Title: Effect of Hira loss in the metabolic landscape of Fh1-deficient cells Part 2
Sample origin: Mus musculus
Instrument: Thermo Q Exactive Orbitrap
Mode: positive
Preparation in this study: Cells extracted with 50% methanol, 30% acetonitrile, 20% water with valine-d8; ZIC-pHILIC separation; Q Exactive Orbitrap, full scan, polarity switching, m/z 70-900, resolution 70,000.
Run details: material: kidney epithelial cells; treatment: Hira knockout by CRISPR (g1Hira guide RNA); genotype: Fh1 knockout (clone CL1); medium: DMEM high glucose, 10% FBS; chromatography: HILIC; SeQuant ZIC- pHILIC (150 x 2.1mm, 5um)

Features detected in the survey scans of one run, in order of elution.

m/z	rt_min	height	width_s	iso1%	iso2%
332.185	8.58	2.1e5	49	-	-
361.222	8.58	1.5e5	46	-	-
118.063	8.58	1.4e5	11	-	-
403.232	8.60	1.0e6	74	-	-
132.065	8.60	7.1e5	20	-	-
88.076	8.60	5.1e5	15	-	-
100.039	8.60	2.3e5	18	-	-
163.071	8.60	1.8e5	20	-	-
138.066	8.60	1.6e5	39	-	-
400.244	8.62	6.5e5	71	24	-
313.175	8.62	3.3e5	68	-	-
235.092	8.62	1.6e5	9	-	-
146.027	8.62	1.4e5	31	-	-
503.123	8.66	1.5e5	38	-	-
98.984	8.68	6.7e5	5	-	-
241.154	8.68	6.2e5	64	-	-
139.050	8.68	1.4e5	45	-	-
88.076	8.71	6.2e5	9	-	-
141.113	8.71	6.2e5	16	-	-
371.113	8.71	4.9e5	15	16	-
582.201	8.71	4.5e5	14	28	-
256.165	8.71	1.9e5	45	-	-
197.103	8.73	7.1e5	18	10	-
440.206	8.73	3.5e5	36	-	-
101.071	8.73	1.5e5	50	-	-
457.268	8.77	1.3e5	23	-	-
305.159	8.77	1.2e5	25	-	-
252.997	8.79	5.9e5	80	-	-
301.142	8.79	1.5e5	13	-	-
786.163	8.81	4.6e5	15	25	-
247.129	8.83	7.5e5	15	12	-
391.284	8.83	3.2e5	73	-	-
328.186	8.83	1.5e5	11	-	-
136.062	8.85	4.7e5	71	-	-
246.181	8.85	3.5e5	25	-	-
212.011	8.85	2.4e5	29	-	-
427.154	8.85	2.1e5	28	-	-
170.092	8.85	1.9e5	50	-	-
657.255	8.85	1.7e5	25	-	-
415.185	8.85	1.4e5	10	-	-
472.208	8.85	1.2e5	20	-	-
204.098	8.87	7.7e5	14	7	-
88.076	8.87	6.0e5	5	-	-
226.080	8.87	2.2e5	11	-	-
187.071	8.87	2.0e5	15	-	-
128.071	8.87	1.8e5	41	-	-
480.127	8.89	4.7e5	13	17	-
127.087	8.89	1.7e5	58	-	-
186.087	8.89	1.6e5	18	-	-
86.060	8.91	7.9e5	21	-	-
269.039	8.91	6.5e5	14	-	-
656.252	8.91	5.6e5	38	-	-
270.119	8.91	1.8e5	16	-	-
114.091	8.94	1.0e6	11	-	-
382.200	8.94	7.6e5	37	20	-
98.984	8.94	6.7e5	15	-	-
171.076	8.94	5.5e5	18	-	-
342.202	8.94	4.2e5	33	-	-
122.081	8.94	3.6e5	64	-	-
447.159	8.94	3.0e5	26	-	-
212.178	8.94	2.7e5	14	-	-
474.161	8.94	2.5e5	16	-	-
391.174	8.94	2.1e5	10	-	-
461.138	8.94	1.9e5	24	-	-
212.008	8.94	1.7e5	13	-	-
189.100	8.94	1.6e5	14	-	-
241.129	8.94	1.5e5	14	-	-
209.069	8.94	1.4e5	26	-	-
445.196	8.94	1.3e5	10	-	-
191.110	8.96	4.1e5	56	-	-
424.186	8.96	3.2e5	46	-	-
316.162	8.96	2.4e5	40	-	-
506.296	8.96	2.1e5	35	-	-
550.708	8.96	1.6e5	15	-	-
116.107	8.96	1.6e5	49	-	-
215.023	8.96	1.5e5	89	-	-
213.121	8.96	1.4e5	31	-	-
240.170	8.96	1.3e5	43	-	-
245.149	8.96	1.3e5	14	-	-
234.108	8.98	6.5e5	30	-	-
88.076	8.98	6.2e5	15	-	-
230.122	8.98	2.1e5	27	-	-
212.124	8.98	2.1e5	10	-	-
467.179	8.98	2.1e5	13	-	-
486.280	8.98	2.0e5	36	-	-
279.118	8.98	1.3e5	11	-	-
244.118	8.98	1.3e5	33	-	-
256.093	9.00	1.2e6	10	12	-
257.149	9.00	3.9e5	49	-	-
202.069	9.00	1.3e5	15	-	-
120.065	9.02	1.3e6	5	-	-
141.113	9.02	6.2e5	30	-	-
472.240	9.02	2.4e5	20	32	-
187.108	9.02	1.3e5	19	-	-
98.984	9.04	6.1e5	9	-	-
174.992	9.04	2.3e5	49	-	-
240.107	9.04	2.1e5	10	-	-
297.117	9.04	1.6e5	11	-	-
134.081	9.06	9.6e5	15	-	-
344.091	9.06	6.6e5	11	14	-
129.066	9.06	5.9e5	16	-	-
263.073	9.06	5.7e5	24	-	-
339.621	9.06	4.7e5	22	-	-
375.223	9.06	2.6e5	14	-	-
445.666	9.06	1.9e5	21	-	-
608.384	9.06	1.6e5	45	-	-
425.214	9.06	1.6e5	40	-	-
329.159	9.06	1.4e5	14	-	-
505.144	9.06	1.4e5	9	-	-
257.124	9.08	3.0e5	16	-	-
162.076	9.08	2.8e5	40	-	-
186.124	9.08	2.1e5	55	-	-
386.146	9.08	1.7e5	9	-	-
430.071	9.08	1.5e5	25	-	-
603.192	9.08	1.3e5	11	-	-
147.080	9.08	1.3e5	20	-	-
379.136	9.08	1.2e5	32	-	-
86.060	9.10	8.3e5	29	-	-
596.216	9.10	5.6e5	14	37	-
193.082	9.10	5.5e5	16	-	-
146.081	9.10	4.5e5	17	-	-
332.999	9.10	3.1e5	54	-	-
405.200	9.10	2.4e5	25	-	-
327.141	9.10	1.6e5	21	-	-
404.170	9.10	1.6e5	14	-	-
171.105	9.10	1.4e5	19	-	-
144.065	9.10	1.3e5	18	-	-
335.157	9.10	1.3e5	11	-	-
392.192	9.10	1.2e5	17	-	-
275.103	9.12	1.0e6	34	-	-
216.066	9.12	8.0e5	24	-	-
385.128	9.12	7.8e5	14	17	-
212.127	9.12	4.9e5	7	-	-
369.152	9.12	2.5e5	24	-	-
286.139	9.12	2.2e5	19	-	-
340.122	9.12	1.5e5	5	-	-
565.122	9.12	1.3e5	4	-	-
148.097	9.14	1.3e6	12	-	-
193.095	9.14	8.8e5	39	-	-
98.984	9.14	5.6e5	7	-	-
270.148	9.14	2.8e5	37	-	-
406.131	9.14	1.9e5	31	-	-
354.036	9.14	1.9e5	12	-	-
422.125	9.14	1.3e5	30	-	-
189.123	9.14	1.2e5	15	-	-
199.623	9.14	1.2e5	11	-	-
237.076	9.16	1.5e5	15	-	-
191.128	9.16	1.4e5	55	-	-
212.010	9.18	3.8e5	26	-	-
404.236	9.18	2.8e5	50	-	-
126.091	9.18	2.4e5	17	-	-
414.140	9.18	1.9e5	16	-	-
252.048	9.18	1.8e5	39	-	-
108.081	9.18	1.6e5	16	-	-
239.149	9.18	1.6e5	22	-	-
168.077	9.21	7.8e5	11	-	-
212.081	9.21	5.8e5	31	-	-
212.013	9.21	3.2e5	7	-	-
439.210	9.21	3.1e5	29	-	-
212.131	9.21	2.7e5	7	-	-
259.092	9.21	2.3e5	11	-	-
120.050	9.21	2.2e5	9	-	-
399.600	9.21	2.1e5	14	-	-
330.073	9.21	1.9e5	5	-	-
244.079	9.23	7.7e5	26	-	-
120.051	9.23	6.7e5	10	-	-
602.189	9.23	4.6e5	29	-	-
120.080	9.23	4.6e5	17	-	-
505.220	9.23	1.9e5	11	-	-
421.199	9.23	1.9e5	9	-	-
183.078	9.23	1.8e5	59	-	-
521.336	9.23	1.6e5	7	-	-
109.076	9.23	1.5e5	10	-	-
210.170	9.23	1.3e5	7	-	-
88.076	9.25	6.7e5	6	-	-
157.170	9.25	4.4e5	69	-	-
219.047	9.25	2.4e5	15	-	-
279.100	9.25	1.7e5	9	-	-
474.168	9.25	1.6e5	9	-	-
307.118	9.25	1.6e5	11	-	-
237.169	9.25	1.5e5	36	-	-
432.233	9.25	1.4e5	10	-	-
331.153	9.27	1.1e6	19	7	-
84.044	9.27	9.9e5	7	-	-
358.197	9.27	9.0e5	19	24	-
98.060	9.27	5.0e5	14	-	-
446.066	9.27	4.4e5	20	21	-
502.275	9.27	4.2e5	16	-	-
90.091	9.27	3.7e5	70	-	-
288.253	9.27	3.1e5	66	-	-
305.251	9.27	2.7e5	79	-	-
76.039	9.27	2.1e5	9	-	-
383.115	9.27	2.1e5	21	-	-
466.227	9.27	2.1e5	10	-	-
115.086	9.27	1.5e5	12	-	-
212.105	9.29	1.4e6	45	-	-
213.094	9.29	1.0e6	46	-	-
261.120	9.29	9.7e5	36	-	-
125.071	9.29	5.2e5	15	-	-
448.063	9.29	5.2e5	20	-	-
308.114	9.29	4.6e5	15	-	-
522.290	9.29	4.5e5	19	-	-
212.112	9.29	3.9e5	26	-	-
155.042	9.29	2.6e5	10	-	-
195.122	9.29	2.5e5	17	-	-
103.052	9.29	2.3e5	11	-	-
450.060	9.29	1.7e5	16	-	-
524.215	9.29	1.6e5	19	-	-
400.114	9.29	1.6e5	12	-	-
124.087	9.31	5.9e5	47	-	-
120.029	9.31	5.4e5	14	-	-
97.076	9.31	4.9e5	15	-	-
228.123	9.31	4.4e5	65	-	-
143.081	9.31	4.2e5	16	-	-
260.160	9.31	4.1e5	16	-	-
111.066	9.31	3.4e5	65	-	-
422.184	9.31	2.8e5	17	-	-
120.076	9.31	2.7e5	12	-	-
221.063	9.31	2.1e5	10	-	-
281.029	9.31	1.9e5	14	-	-
283.101	9.31	1.9e5	14	-	-
601.192	9.31	1.8e5	11	-	-
221.138	9.31	1.7e5	64	-	-
410.183	9.31	1.6e5	12	-	-
329.041	9.31	1.5e5	12	-	-
515.188	9.31	1.5e5	10	-	-
354.284	9.31	1.4e5	17	-	-
276.107	9.31	1.3e5	22	-	-
114.091	9.33	1.1e6	517	-	-
120.069	9.33	1.1e6	15	-	-
391.101	9.33	1.0e6	21	17	-
120.078	9.33	6.3e5	10	-	-
276.191	9.33	4.7e5	16	-	-
212.127	9.33	4.4e5	10	-	-
120.053	9.33	3.9e5	12	-	-
488.177	9.33	3.6e5	21	-	-
120.074	9.33	3.2e5	14	-	-
236.081	9.33	3.0e5	37	-	-
101.060	9.33	2.4e5	64	-	-
380.151	9.33	2.1e5	14	-	-
251.054	9.33	2.0e5	39	-	-
246.133	9.33	1.8e5	35	-	-
487.181	9.33	1.4e5	12	-	-
198.043	9.33	1.3e5	6	-	-
212.103	9.35	9.6e5	37	-	-
233.063	9.35	5.4e5	11	-	-
120.102	9.35	4.4e5	17	-	-
157.097	9.35	2.6e5	74	-	-
382.139	9.35	1.9e5	7	-	-
523.294	9.35	1.7e5	11	-	-
147.080	9.35	1.5e5	11	-	-
603.192	9.35	1.4e5	7	-	-
189.087	9.35	1.4e5	10	-	-
132.065	9.37	1.4e6	4	-	-
106.086	9.37	1.2e6	20	-	-
378.132	9.37	7.4e5	39	-	-
212.109	9.37	4.9e5	44	-	-
212.078	9.37	3.8e5	27	-	-
390.105	9.37	2.9e5	22	-	-
176.092	9.37	2.7e5	36	-	-
234.064	9.37	2.6e5	34	-	-
394.189	9.37	2.4e5	67	-	-
97.040	9.37	2.0e5	16	-	-
112.087	9.37	1.8e5	9	-	-
370.171	9.37	1.4e5	12	-	-
98.984	9.39	5.9e5	14	-	-
236.149	9.39	4.5e5	12	-	-
304.100	9.39	3.7e5	14	-	-
246.181	9.39	3.1e5	11	-	-
212.177	9.39	3.0e5	11	-	-
142.086	9.39	3.0e5	9	-	-
546.182	9.39	2.8e5	10	-	-
125.107	9.39	2.0e5	10	-	-
200.172	9.39	1.7e5	20	-	-
154.086	9.39	1.6e5	14	-	-
300.129	9.39	1.6e5	15	-	-
235.154	9.39	1.6e5	19	-	-
171.105	9.39	1.6e5	7	-	-
172.110	9.39	1.6e5	7	-	-
129.138	9.39	1.6e5	21	-	-
394.352	9.39	1.4e5	24	-	-
492.117	9.39	1.4e5	9	-	-
150.112	9.39	1.3e5	12	-	-
88.076	9.41	7.0e5	12	-	-
144.982	9.41	5.2e5	60	-	-
215.102	9.41	1.7e5	36	-	-
117.091	9.41	1.6e5	11	-	-
256.165	9.41	1.5e5	11	-	-
144.065	9.41	1.5e5	7	-	-
212.138	9.41	1.4e5	14	-	-
335.094	9.43	1.1e6	9	12	-
308.091	9.43	8.0e5	22	-	-
282.118	9.43	7.2e5	17	28	-
332.095	9.43	6.3e5	6	-	-
241.129	9.43	5.6e5	12	-	-
212.063	9.43	4.8e5	6	-	-
570.179	9.43	4.4e5	5	-	-
160.097	9.43	2.9e5	68	-	-
222.997	9.43	2.8e5	7	-	-
314.084	9.43	2.4e5	5	-	-
136.112	9.43	2.1e5	12	-	-
120.030	9.43	2.0e5	10	-	-
172.097	9.43	2.0e5	15	-	-
89.071	9.43	1.9e5	19	-	-
543.182	9.43	1.5e5	5	-	-
171.076	9.43	1.5e5	7	-	-
491.179	9.43	1.4e5	7	-	-
202.180	9.43	1.4e5	12	-	-
438.378	9.43	1.3e5	9	-	-
146.165	9.45	1.0e6	64	-	-
484.106	9.45	8.1e5	6	-	-
148.004	9.45	5.5e5	19	-	-
560.204	9.45	4.7e5	14	29	-
178.071	9.45	2.8e5	10	-	-
434.085	9.45	2.8e5	6	-	-
364.128	9.45	2.2e5	7	-	-
344.034	9.45	2.0e5	20	-	-
359.091	9.45	2.0e5	5	-	-
429.171	9.45	1.8e5	7	-	-
474.255	9.45	1.5e5	15	-	-
274.187	9.45	1.5e5	9	-	-
402.143	9.45	1.4e5	9	-	-
194.117	9.47	1.3e6	70	-	-
310.113	9.47	7.1e5	11	-	-
88.112	9.47	2.5e5	20	-	-
320.074	9.47	2.1e5	10	-	-
346.031	9.47	2.1e5	10	-	-
441.155	9.47	1.7e5	14	-	-
288.225	9.47	1.7e5	6	-	-
220.093	9.47	1.7e5	9	-	-
87.278	9.47	1.6e5	9	-	-
104.107	9.49	1.3e6	5	-	-
773.076	9.49	6.6e5	7	-	-
398.032	9.49	3.4e5	6	-	-
212.124	9.49	3.1e5	11	-	-
179.037	9.49	2.8e5	7	-	-
217.107	9.49	2.7e5	6	-	-
247.129	9.49	2.5e5	16	-	-
187.108	9.49	2.0e5	14	-	-
196.064	9.52	1.2e6	9	-	-
260.171	9.52	7.2e5	12	-	-
98.984	9.52	7.2e5	6	-	-
201.016	9.52	6.9e5	10	-	-
495.109	9.52	6.7e5	9	-	-
245.080	9.52	6.5e5	14	-	-
345.188	9.52	6.1e5	10	-	-
146.081	9.52	5.2e5	11	-	-
620.123	9.52	4.2e5	6	-	-
523.047	9.52	3.9e5	7	-	-
279.158	9.52	3.2e5	21	-	-
276.196	9.52	2.7e5	11	-	-
146.980	9.52	2.6e5	57	-	-
151.096	9.52	2.4e5	6	-	-
205.118	9.52	2.4e5	10	-	-
401.214	9.52	2.1e5	9	-	-
292.103	9.52	1.6e5	11	-	-
86.060	9.54	1.4e6	10	-	-
133.073	9.54	1.3e6	5	-	-
191.102	9.54	6.0e5	9	-	-
114.055	9.54	5.6e5	9	-	-
274.091	9.54	2.4e5	12	-	-
330.139	9.54	1.8e5	9	-	-
103.131	9.54	1.7e5	5	-	-
173.092	9.54	1.5e5	9	-	-
446.159	9.56	5.2e5	19	-	-
230.096	9.56	3.8e5	9	-	-
126.008	9.56	2.4e5	5	-	-
139.015	9.56	2.1e5	109	-	-
322.106	9.56	2.0e5	5	-	-
224.128	9.56	1.9e5	19	-	-
628.075	9.56	1.8e5	9	-	-
751.094	9.60	4.6e5	9	-	-
127.021	9.62	1.1e6	12	-	-
88.076	9.62	5.7e5	15	-	-
518.092	9.62	4.2e5	9	-	-
332.147	9.62	3.8e5	14	-	-
132.058	9.64	1.3e6	11	-	-
626.080	9.64	1.0e6	10	-	-
132.056	9.64	7.9e5	7	-	-
127.019	9.64	5.6e5	12	-	-
378.047	9.64	2.0e5	7	-	-
143.048	9.66	1.3e6	12	-	-
465.099	9.66	9.6e5	11	-	-
590.113	9.66	4.9e5	7	-	-
257.992	9.68	7.4e5	16	-	-
132.088	9.70	1.4e6	15	-	-
258.059	9.70	6.3e5	7	-	-
71.072	9.70	3.1e5	17	-	-
91.987	9.70	2.3e5	20	-	-
71.071	9.70	2.2e5	29	-	-
131.082	9.72	6.7e5	16	-	-
325.154	9.74	9.0e5	16	-	-
98.984	9.74	8.4e5	11	-	-
72.055	9.74	4.2e5	7	-	-
508.139	9.74	3.6e5	9	-	-
758.166	9.74	3.4e5	10	-	-
633.153	9.76	9.6e5	12	-	-
520.248	9.76	5.6e5	10	-	-
87.079	9.76	3.1e5	17	-	-
257.769	9.76	2.2e5	12	-	-
